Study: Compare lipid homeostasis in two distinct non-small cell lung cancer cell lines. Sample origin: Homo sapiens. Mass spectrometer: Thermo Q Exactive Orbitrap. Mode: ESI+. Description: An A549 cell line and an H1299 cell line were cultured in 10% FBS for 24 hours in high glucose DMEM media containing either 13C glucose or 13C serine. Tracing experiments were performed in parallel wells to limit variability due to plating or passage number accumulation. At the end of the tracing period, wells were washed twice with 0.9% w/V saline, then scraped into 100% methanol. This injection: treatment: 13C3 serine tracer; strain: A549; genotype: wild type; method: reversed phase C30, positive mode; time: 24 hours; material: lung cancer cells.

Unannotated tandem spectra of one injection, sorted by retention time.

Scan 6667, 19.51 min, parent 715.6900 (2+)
{74.096, 6}; {105.070, 72}; {106.073, 17}; {122.097, 9}; {384.325, 9}; {385.330, 7}; {386.341, 80}; {387.344, 100}; {403.367, 14}; {404.371, 19}; {415.375, 9}; {416.380, 8}; {459.439, 4}; {696.650, 5}

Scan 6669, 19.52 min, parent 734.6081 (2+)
{59.049, 28}; {105.070, 39}; {169.572, 21}; {184.073, 100}; {212.411, 22}; {339.289, 23}; {384.326, 23}; {385.328, 70}; {386.332, 34}; {402.351, 26}; {403.361, 26}; {484.445, 22}; {497.202, 21}; {667.598, 23}

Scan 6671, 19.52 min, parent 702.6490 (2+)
{105.070, 40}; {117.070, 21}; {122.096, 7}; {131.085, 26}; {132.088, 6}; {145.101, 9}; {355.299, 15}; {356.303, 13}; {358.310, 30}; {384.325, 84}; {385.329, 100}; {401.352, 36}; {402.355, 45}; {666.602, 14}

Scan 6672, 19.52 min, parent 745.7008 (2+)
{60.081, 12}; {105.070, 58}; {117.070, 13}; {131.085, 20}; {355.298, 19}; {384.325, 100}; {385.329, 53}; {386.340, 45}; {387.345, 64}; {401.354, 56}; {402.354, 19}; {403.368, 12}; {404.371, 14}; {665.593, 16}

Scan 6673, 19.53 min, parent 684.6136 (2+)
{100.112, 46}; {105.070, 96}; {117.070, 26}; {131.086, 38}; {365.358, 19}; {382.385, 44}; {383.390, 43}; {384.326, 100}; {384.392, 24}; {385.330, 97}; {386.340, 72}; {401.350, 29}; {402.354, 22}; {648.639, 66}

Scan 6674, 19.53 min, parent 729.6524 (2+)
{105.070, 60}; {117.070, 33}; {122.096, 13}; {131.086, 28}; {355.300, 15}; {384.326, 100}; {385.328, 46}; {386.341, 41}; {387.344, 13}; {401.352, 46}; {402.353, 17}; {403.368, 12}; {412.356, 55}; {429.383, 28}

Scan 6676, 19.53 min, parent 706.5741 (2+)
{57.070, 23}; {71.085, 14}; {81.070, 23}; {83.085, 17}; {95.085, 19}; {109.101, 18}; {123.117, 17}; {184.073, 11}; {263.237, 14}; {313.273, 100}; {337.273, 18}; {391.259, 32}; {575.504, 16}; {629.486, 19}

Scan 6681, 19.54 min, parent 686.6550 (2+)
{105.070, 100}; {106.073, 19}; {117.070, 11}; {122.096, 10}; {131.085, 17}; {358.310, 26}; {384.325, 33}; {385.329, 47}; {386.341, 97}; {387.344, 89}; {401.352, 10}; {402.355, 15}; {403.367, 13}; {404.371, 12}

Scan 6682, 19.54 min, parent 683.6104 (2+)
{100.112, 60}; {101.115, 23}; {105.070, 28}; {117.070, 16}; {117.138, 15}; {131.085, 19}; {355.299, 16}; {365.359, 24}; {381.383, 42}; {382.387, 100}; {383.390, 65}; {384.326, 87}; {401.352, 25}; {647.635, 99}

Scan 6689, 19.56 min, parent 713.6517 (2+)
{91.998, 6}; {105.070, 81}; {117.070, 12}; {122.096, 11}; {131.085, 13}; {355.297, 8}; {384.326, 68}; {385.327, 8}; {386.341, 32}; {387.344, 27}; {401.353, 20}; {403.368, 7}; {414.372, 100}; {431.399, 17}

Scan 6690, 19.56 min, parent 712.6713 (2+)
{105.070, 45}; {117.070, 4}; {122.096, 4}; {131.085, 9}; {289.377, 4}; {355.299, 7}; {384.326, 43}; {384.400, 4}; {386.341, 100}; {401.352, 14}; {403.370, 15}; {649.645, 4}; {667.619, 6}; {732.657, 4}

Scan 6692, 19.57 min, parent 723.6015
{59.049, 2}; {578.638, 2}; {594.439, 2}; {723.599, 100}

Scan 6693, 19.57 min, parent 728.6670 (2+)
{60.081, 5}; {105.070, 36}; {117.070, 11}; {122.096, 5}; {131.085, 18}; {145.101, 9}; {355.301, 14}; {384.325, 100}; {386.341, 29}; {401.352, 52}; {403.366, 5}; {647.637, 7}; {665.597, 5}; {697.646, 5}

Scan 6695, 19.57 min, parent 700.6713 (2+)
{105.070, 82}; {122.096, 9}; {131.085, 5}; {358.310, 20}; {372.325, 55}; {384.325, 19}; {385.330, 13}; {386.291, 6}; {386.341, 100}; {389.353, 11}; {399.337, 6}; {400.354, 15}; {401.356, 10}; {403.368, 12}

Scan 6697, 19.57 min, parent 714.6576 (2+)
{74.097, 2}; {105.070, 47}; {122.096, 6}; {384.328, 6}; {385.329, 6}; {386.341, 100}; {387.344, 3}; {401.350, 2}; {403.368, 14}; {414.373, 7}; {415.374, 8}

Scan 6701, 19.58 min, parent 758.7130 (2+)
{58.065, 5}; {74.096, 56}; {105.070, 47}; {117.070, 7}; {122.096, 7}; {131.086, 14}; {355.297, 6}; {384.325, 57}; {386.342, 18}; {401.352, 32}; {412.354, 6}; {414.372, 100}; {431.398, 19}; {695.636, 9}

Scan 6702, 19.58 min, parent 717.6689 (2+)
{105.070, 100}; {117.070, 17}; {122.096, 19}; {131.085, 21}; {372.325, 24}; {382.310, 18}; {384.325, 89}; {385.329, 39}; {386.341, 48}; {387.343, 61}; {400.320, 15}; {401.353, 43}; {402.357, 20}; {417.348, 22}

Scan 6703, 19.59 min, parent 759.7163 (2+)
{59.061, 100}; {74.096, 62}; {105.070, 47}; {106.073, 9}; {131.086, 13}; {195.036, 14}; {384.324, 40}; {385.327, 45}; {386.343, 14}; {401.352, 20}; {402.355, 21}; {414.374, 42}; {415.376, 78}; {432.402, 15}

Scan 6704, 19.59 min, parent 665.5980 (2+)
{83.085, 4}; {100.112, 97}; {117.138, 22}; {294.278, 2}; {364.356, 24}; {366.373, 24}; {381.383, 97}; {383.399, 100}; {384.323, 3}; {647.644, 67}

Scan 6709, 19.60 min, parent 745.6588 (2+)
{60.081, 13}; {105.070, 65}; {117.070, 13}; {122.096, 11}; {131.086, 23}; {355.298, 14}; {384.326, 100}; {385.329, 47}; {386.341, 55}; {387.344, 59}; {401.353, 63}; {402.358, 26}; {403.367, 12}; {404.372, 13}

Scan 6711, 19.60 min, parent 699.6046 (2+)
{105.070, 74}; {117.070, 16}; {122.096, 16}; {131.086, 26}; {187.148, 11}; {355.297, 11}; {371.844, 10}; {382.308, 33}; {384.325, 100}; {399.336, 30}; {400.314, 13}; {400.358, 31}; {401.351, 37}; {417.343, 16}

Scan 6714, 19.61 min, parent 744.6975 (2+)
{59.060, 9}; {60.081, 13}; {105.070, 51}; {117.070, 12}; {122.097, 9}; {131.085, 17}; {355.299, 8}; {384.326, 86}; {386.341, 100}; {399.337, 5}; {400.358, 6}; {401.352, 41}; {403.368, 29}; {667.610, 8}

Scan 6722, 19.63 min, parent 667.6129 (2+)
{100.112, 59}; {101.115, 17}; {105.070, 94}; {117.070, 13}; {131.085, 15}; {367.373, 12}; {381.383, 12}; {382.388, 36}; {383.394, 41}; {384.326, 51}; {384.401, 39}; {385.407, 23}; {386.341, 100}; {649.651, 50}

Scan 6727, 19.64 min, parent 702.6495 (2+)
{105.070, 43}; {117.070, 18}; {122.096, 6}; {131.085, 20}; {132.089, 9}; {355.299, 11}; {356.303, 15}; {358.310, 24}; {375.336, 7}; {384.326, 90}; {385.329, 100}; {401.352, 42}; {402.356, 51}; {666.604, 17}

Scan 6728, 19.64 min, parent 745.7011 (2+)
{60.081, 14}; {105.070, 54}; {117.070, 14}; {122.096, 12}; {131.085, 18}; {355.299, 15}; {384.325, 100}; {385.328, 48}; {386.340, 52}; {387.344, 58}; {401.354, 61}; {402.354, 24}; {403.368, 14}; {404.370, 15}

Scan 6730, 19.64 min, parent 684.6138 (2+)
{100.112, 38}; {105.070, 85}; {117.070, 33}; {131.085, 36}; {355.299, 20}; {382.385, 50}; {383.388, 55}; {384.325, 100}; {384.391, 23}; {385.328, 96}; {386.342, 57}; {401.352, 36}; {402.355, 35}; {648.636, 61}

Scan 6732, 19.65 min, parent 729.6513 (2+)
{105.070, 54}; {117.070, 25}; {131.086, 26}; {145.101, 12}; {355.299, 22}; {356.302, 9}; {384.326, 100}; {385.330, 39}; {386.341, 50}; {387.344, 16}; {401.352, 44}; {402.355, 18}; {412.356, 62}; {429.383, 26}

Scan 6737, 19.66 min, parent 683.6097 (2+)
{100.112, 55}; {101.115, 18}; {105.070, 29}; {117.070, 13}; {117.138, 12}; {131.085, 17}; {365.361, 20}; {366.364, 15}; {381.384, 47}; {382.387, 90}; {383.390, 64}; {384.326, 100}; {401.352, 33}; {647.635, 100}

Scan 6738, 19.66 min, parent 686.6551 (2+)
{105.070, 96}; {106.073, 16}; {117.070, 12}; {122.096, 11}; {131.085, 15}; {358.310, 22}; {384.326, 39}; {385.329, 50}; {386.341, 98}; {387.344, 100}; {401.352, 10}; {402.354, 16}; {403.367, 15}; {404.370, 17}

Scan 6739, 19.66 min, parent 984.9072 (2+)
{105.070, 38}; {117.070, 14}; {131.085, 21}; {145.101, 9}; {355.299, 18}; {356.302, 8}; {358.310, 53}; {375.336, 15}; {384.325, 100}; {385.329, 46}; {401.352, 46}; {402.356, 23}; {639.581, 13}; {666.601, 12}

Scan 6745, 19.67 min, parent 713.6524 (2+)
{91.998, 7}; {105.070, 74}; {117.070, 10}; {122.096, 6}; {131.085, 18}; {145.101, 4}; {355.298, 7}; {384.326, 59}; {385.328, 11}; {386.341, 28}; {387.344, 10}; {401.351, 18}; {414.372, 100}; {431.398, 12}

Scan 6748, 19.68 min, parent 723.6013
{59.049, 3}; {59.060, 3}; {91.998, 2}; {98.044, 2}; {211.997, 2}; {214.798, 2}; {247.776, 2}; {723.600, 100}

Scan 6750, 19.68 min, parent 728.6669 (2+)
{105.070, 42}; {117.069, 16}; {122.096, 5}; {131.086, 16}; {145.101, 6}; {157.101, 5}; {187.147, 5}; {355.298, 11}; {384.326, 100}; {386.341, 37}; {401.352, 44}; {403.365, 5}; {647.637, 4}; {665.594, 5}

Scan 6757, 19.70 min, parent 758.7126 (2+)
{58.065, 5}; {74.096, 70}; {105.070, 46}; {117.070, 10}; {122.096, 8}; {131.085, 14}; {355.299, 9}; {384.325, 75}; {386.340, 16}; {401.351, 31}; {403.366, 5}; {412.354, 5}; {414.373, 100}; {431.400, 28}

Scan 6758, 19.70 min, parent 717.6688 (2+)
{105.070, 100}; {117.070, 22}; {131.086, 20}; {355.299, 15}; {372.327, 26}; {382.311, 21}; {384.325, 95}; {385.329, 35}; {386.341, 50}; {387.345, 56}; {399.336, 18}; {401.352, 39}; {402.354, 21}; {417.348, 29}

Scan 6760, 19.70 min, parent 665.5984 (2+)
{55.054, 2}; {83.085, 5}; {95.086, 2}; {100.112, 100}; {117.138, 22}; {364.356, 28}; {366.373, 22}; {381.383, 100}; {383.399, 97}; {384.325, 3}; {647.644, 69}

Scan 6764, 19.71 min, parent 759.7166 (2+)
{59.061, 100}; {74.096, 63}; {105.070, 46}; {106.073, 11}; {131.085, 12}; {384.325, 28}; {385.330, 42}; {387.344, 16}; {401.351, 17}; {402.353, 16}; {414.372, 41}; {415.375, 61}; {484.430, 8}; {546.256, 8}

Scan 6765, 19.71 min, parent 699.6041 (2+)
{91.992, 13}; {105.070, 59}; {117.070, 16}; {122.096, 13}; {131.085, 20}; {145.101, 12}; {355.299, 13}; {382.309, 25}; {384.325, 100}; {399.336, 23}; {400.314, 10}; {400.357, 25}; {401.353, 38}; {417.347, 18}

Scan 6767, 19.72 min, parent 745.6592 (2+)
{60.081, 21}; {105.070, 65}; {106.073, 15}; {117.070, 15}; {131.085, 24}; {355.298, 15}; {384.326, 100}; {385.328, 43}; {386.342, 47}; {387.345, 60}; {401.352, 65}; {402.355, 29}; {403.368, 16}; {665.593, 21}

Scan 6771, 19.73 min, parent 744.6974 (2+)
{59.060, 11}; {60.081, 14}; {105.070, 60}; {117.070, 11}; {122.096, 10}; {131.085, 14}; {145.101, 7}; {355.298, 8}; {382.309, 10}; {384.326, 85}; {386.341, 100}; {400.363, 13}; {401.352, 34}; {403.368, 30}

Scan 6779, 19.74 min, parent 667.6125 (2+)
{100.112, 74}; {101.115, 17}; {105.070, 97}; {117.070, 16}; {131.085, 16}; {367.374, 13}; {381.383, 21}; {382.387, 30}; {383.392, 42}; {384.326, 50}; {384.402, 43}; {385.403, 28}; {386.341, 100}; {649.650, 54}

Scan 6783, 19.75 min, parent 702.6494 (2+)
{105.070, 47}; {117.070, 21}; {122.096, 7}; {131.085, 26}; {132.088, 6}; {145.101, 9}; {355.298, 13}; {356.302, 14}; {358.310, 27}; {384.326, 81}; {385.329, 100}; {401.352, 37}; {402.355, 47}; {666.603, 12}

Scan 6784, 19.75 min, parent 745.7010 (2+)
{60.081, 14}; {105.070, 58}; {117.069, 21}; {131.085, 16}; {355.297, 18}; {384.326, 100}; {385.330, 48}; {386.342, 50}; {387.344, 65}; {401.353, 60}; {402.354, 19}; {404.370, 15}; {665.598, 16}; {668.611, 9}

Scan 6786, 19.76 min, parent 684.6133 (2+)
{100.112, 33}; {105.070, 54}; {117.070, 24}; {131.085, 36}; {355.300, 16}; {382.386, 32}; {383.390, 54}; {384.326, 87}; {384.392, 27}; {385.329, 100}; {386.341, 33}; {401.353, 28}; {402.356, 27}; {648.637, 63}

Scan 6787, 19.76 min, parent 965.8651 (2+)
{100.112, 19}; {105.070, 22}; {117.070, 19}; {131.085, 17}; {145.101, 8}; {355.298, 12}; {364.356, 6}; {381.382, 20}; {382.386, 26}; {384.325, 100}; {401.353, 43}; {646.630, 19}; {647.637, 26}; {665.594, 15}

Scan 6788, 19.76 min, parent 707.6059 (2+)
{51.303, 4}; {53.787, 4}; {56.138, 5}; {125.712, 5}; {152.668, 5}; {164.778, 4}; {215.710, 5}; {226.273, 4}; {231.637, 4}; {396.474, 6}; {409.285, 5}; {547.946, 5}; {601.778, 5}; {707.605, 100}

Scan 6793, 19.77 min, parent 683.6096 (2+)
{100.112, 62}; {101.115, 21}; {105.070, 28}; {117.070, 13}; {131.086, 15}; {355.299, 13}; {365.361, 20}; {366.365, 14}; {381.384, 43}; {382.387, 97}; {383.390, 63}; {384.326, 93}; {401.353, 29}; {647.635, 100}

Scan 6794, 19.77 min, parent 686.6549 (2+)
{105.070, 82}; {106.073, 14}; {117.070, 10}; {122.096, 10}; {131.086, 13}; {358.309, 11}; {384.326, 36}; {385.329, 44}; {386.341, 100}; {387.345, 87}; {401.353, 8}; {402.356, 16}; {403.367, 15}; {404.370, 14}

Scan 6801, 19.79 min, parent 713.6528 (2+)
{105.070, 84}; {117.070, 16}; {122.096, 10}; {131.086, 11}; {355.299, 7}; {384.326, 62}; {385.330, 7}; {386.343, 25}; {387.345, 16}; {401.349, 18}; {412.356, 6}; {414.320, 6}; {414.372, 100}; {431.400, 14}

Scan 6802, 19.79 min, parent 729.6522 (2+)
{105.070, 82}; {117.070, 28}; {131.085, 32}; {145.101, 14}; {355.299, 15}; {384.325, 100}; {385.328, 36}; {386.341, 66}; {387.344, 22}; {401.352, 46}; {402.355, 19}; {403.368, 14}; {412.357, 61}; {429.383, 25}

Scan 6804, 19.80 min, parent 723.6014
{59.049, 3}; {59.061, 1}; {91.991, 2}; {288.297, 2}; {399.764, 2}; {399.816, 2}; {469.405, 2}; {723.600, 100}

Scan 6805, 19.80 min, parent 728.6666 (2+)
{60.081, 8}; {105.070, 47}; {117.070, 12}; {122.096, 8}; {131.086, 16}; {145.101, 6}; {355.299, 13}; {382.387, 5}; {384.325, 100}; {386.341, 73}; {401.352, 43}; {403.368, 11}; {647.636, 6}; {665.595, 9}

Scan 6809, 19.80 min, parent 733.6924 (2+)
{105.070, 36}; {106.073, 14}; {117.070, 14}; {131.086, 24}; {384.326, 70}; {385.329, 100}; {386.334, 23}; {387.343, 33}; {388.349, 36}; {389.348, 13}; {401.352, 42}; {402.355, 56}; {403.359, 10}; {666.597, 21}

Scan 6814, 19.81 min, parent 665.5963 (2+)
{55.055, 2}; {81.070, 3}; {83.086, 5}; {95.085, 2}; {100.112, 100}; {117.138, 22}; {364.357, 26}; {366.373, 23}; {381.384, 99}; {383.399, 99}; {384.327, 3}; {647.644, 63}

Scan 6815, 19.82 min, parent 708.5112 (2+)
{109.477, 7}; {189.026, 8}; {214.440, 7}; {267.219, 8}; {319.916, 8}; {329.934, 8}; {356.296, 7}; {383.398, 13}; {439.202, 30}; {495.264, 100}; {551.328, 43}; {607.384, 25}; {649.641, 10}; {663.451, 10}

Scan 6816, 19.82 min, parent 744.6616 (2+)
{59.061, 10}; {60.081, 14}; {105.070, 39}; {117.070, 9}; {122.097, 8}; {131.085, 10}; {355.299, 8}; {382.309, 6}; {384.325, 77}; {386.341, 100}; {400.361, 8}; {401.352, 38}; {403.367, 21}; {667.614, 10}

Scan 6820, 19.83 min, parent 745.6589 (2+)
{60.081, 19}; {105.070, 65}; {117.070, 11}; {131.086, 18}; {355.300, 12}; {384.325, 100}; {385.330, 42}; {386.342, 60}; {387.344, 72}; {401.352, 58}; {402.355, 24}; {404.371, 21}; {665.596, 14}; {668.615, 14}

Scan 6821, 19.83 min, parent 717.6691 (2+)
{105.070, 100}; {117.070, 18}; {131.085, 23}; {355.300, 17}; {372.325, 25}; {382.312, 19}; {384.325, 75}; {385.329, 38}; {386.342, 33}; {387.344, 73}; {399.338, 18}; {401.351, 37}; {402.354, 17}; {417.347, 17}

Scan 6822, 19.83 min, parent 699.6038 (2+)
{105.070, 73}; {117.070, 21}; {122.096, 17}; {131.085, 25}; {355.301, 11}; {382.311, 36}; {384.325, 100}; {399.335, 22}; {400.314, 17}; {400.358, 32}; {401.352, 34}; {417.347, 22}; {663.583, 12}; {681.590, 11}

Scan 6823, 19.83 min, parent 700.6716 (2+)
{105.070, 60}; {122.097, 7}; {131.086, 5}; {191.715, 4}; {339.536, 4}; {358.310, 9}; {384.326, 16}; {385.329, 13}; {386.341, 100}; {395.134, 4}; {399.334, 5}; {401.356, 5}; {403.365, 16}; {528.017, 4}
